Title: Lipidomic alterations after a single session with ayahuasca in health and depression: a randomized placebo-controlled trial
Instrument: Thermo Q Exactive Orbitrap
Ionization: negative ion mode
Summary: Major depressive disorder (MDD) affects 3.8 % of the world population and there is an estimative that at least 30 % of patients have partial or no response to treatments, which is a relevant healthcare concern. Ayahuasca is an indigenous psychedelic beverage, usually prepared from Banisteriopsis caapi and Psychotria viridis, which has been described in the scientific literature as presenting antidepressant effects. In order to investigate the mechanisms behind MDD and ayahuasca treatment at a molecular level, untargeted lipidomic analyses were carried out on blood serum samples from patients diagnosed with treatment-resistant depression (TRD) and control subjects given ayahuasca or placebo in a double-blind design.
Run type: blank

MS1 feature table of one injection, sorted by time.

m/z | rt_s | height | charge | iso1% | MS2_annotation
363.2028 | 706 | 4.7e5 | - | - |
431.2287 | 706 | 7.1e5 | - | - |
503.2861 | 706 | 5.0e5 | - | - |
311.2955 | 706 | 4.8e5 | - | - |
192.1394 | 706 | 4.5e5 | - | - |
259.1552 | 707 | 6.6e5 | - | - |
415.2339 | 707 | 5.5e5 | - | - |
381.3374 | 709 | 8.7e5 | - | - |
178.1237 | 709 | 4.4e5 | - | - |
155.0713 | 709 | 6.9e5 | - | - |
239.1289 | 709 | 5.0e5 | - | - |
433.2082 | 709 | 4.8e5 | - | - |
255.2330 | 710 | 1.5e7 | - | - |
284.2677 | 710 | 3.6e6 | - | - |
315.1450 | 710 | 7.4e5 | - | - |
229.1443 | 710 | 4.0e5 | - | - |
297.2435 | 711 | 2.3e6 | - | - |
297.2799 | 711 | 6.5e5 | - | - |
253.2173 | 711 | 5.9e5 | - | - |
287.1138 | 712 | 4.3e5 | - | - |
411.3481 | 712 | 4.3e5 | - | - |
365.2671 | 712 | 1.7e6 | - | - |
283.1916 | 712 | 6.8e5 | - | - |
371.1713 | 712 | 4.2e5 | - | - |
345.1555 | 713 | 5.5e5 | - | - |
373.1868 | 714 | 7.3e5 | - | - |
341.1960 | 715 | 7.1e5 | - | - |
227.1654 | 715 | 5.0e5 | - | - |
299.2592 | 716 | 3.2e6 | - | - |
293.1760 | 716 | 1.6e6 | - | - |
273.1345 | 716 | 8.7e5 | - | - |
317.1605 | 716 | 8.4e5 | - | - |
401.2182 | 716 | 5.6e5 | - | - |
325.3112 | 716 | 5.0e5 | - | - |
465.4311 | 716 | 5.0e5 | - | - |
413.2208 | 716 | 4.9e5 | - | - |
298.2467 | 717 | 4.5e5 | - | - |
287.1501 | 717 | 4.2e5 | - | - |
285.2072 | 717 | 6.2e5 | - | - |
333.1556 | 717 | 5.6e5 | - | - |
375.1662 | 717 | 4.8e5 | - | - |
299.1864 | 717 | 4.6e5 | - | - |
343.1762 | 717 | 4.4e5 | - | - |
289.1293 | 717 | 4.3e5 | - | - |
301.1294 | 717 | 4.1e5 | - | - |
213.1861 | 718 | 1.2e6 | - | - |
215.1289 | 718 | 4.5e5 | - | - |
313.2385 | 718 | 4.4e5 | - | - |
187.0976 | 719 | 4.5e5 | - | - |
327.2540 | 719 | 6.7e5 | - | - |
199.1704 | 720 | 2.0e6 | - | - | C12H23O2-
199.0977 | 721 | 7.3e5 | - | - |
217.1081 | 721 | 6.5e5 | - | - |
227.1290 | 721 | 5.1e5 | - | - |
241.2173 | 722 | 2.6e6 | - | - |
329.1606 | 722 | 7.3e5 | - | - |
369.3010 | 722 | 5.9e5 | - | - |
285.2709 | 722 | 4.5e5 | - | - |
124.9914 | 723 | 9.8e6 | - | - |
185.1547 | 723 | 8.6e5 | - | - |
201.0769 | 723 | 5.2e5 | - | - |
403.1972 | 723 | 5.0e5 | - | - |
129.0921 | 724 | 7.3e5 | - | - |
242.1762 | 724 | 5.9e5 | - | - |
226.1450 | 724 | 5.7e5 | - | - |
339.3267 | 724 | 4.6e5 | - | - |
305.1607 | 724 | 4.2e5 | - | - |
341.2332 | 724 | 4.0e5 | - | - |
283.2643 | 725 | 1.9e7 | - | - |
393.1712 | 725 | 1.2e6 | - | - |
379.1552 | 725 | 6.1e5 | - | - |
459.2603 | 725 | 4.8e5 | - | - |
242.2207 | 725 | 4.7e5 | - | - |
317.1968 | 725 | 4.7e5 | - | - |
361.2234 | 725 | 4.5e5 | - | - |
315.1810 | 725 | 4.4e5 | - | - |
389.2183 | 725 | 4.4e5 | - | - |
337.2361 | 725 | 1.4e6 | - | - |
281.2487 | 725 | 9.7e5 | 1 | 25 |
185.0819 | 725 | 6.7e5 | - | - |
275.1502 | 725 | 5.6e5 | - | - |
359.2077 | 725 | 4.7e5 | - | - |
269.2487 | 726 | 1.6e6 | - | - |
255.1968 | 726 | 1.6e6 | - | - |
331.1399 | 726 | 6.9e5 | - | - |
387.2026 | 726 | 6.0e5 | - | - |
303.1450 | 726 | 4.0e5 | - | - |
359.1713 | 727 | 6.8e5 | - | - |
271.1189 | 727 | 6.6e5 | - | - |
243.1601 | 727 | 6.2e5 | - | - |
357.1919 | 727 | 5.5e5 | - | - |
347.1712 | 727 | 4.2e5 | - | - |
269.2123 | 727 | 8.3e5 | - | - |
256.2364 | 728 | 2.7e6 | - | - |
185.0278 | 729 | 1.7e6 | - | - | C8H9O3S-
313.1650 | 729 | 9.6e5 | - | - |
331.1763 | 729 | 5.7e5 | - | - |
303.1814 | 729 | 4.0e5 | - | - |
660.5534 | 729 | 4.0e5 | - | - |
213.1497 | 730 | 1.7e6 | - | - |
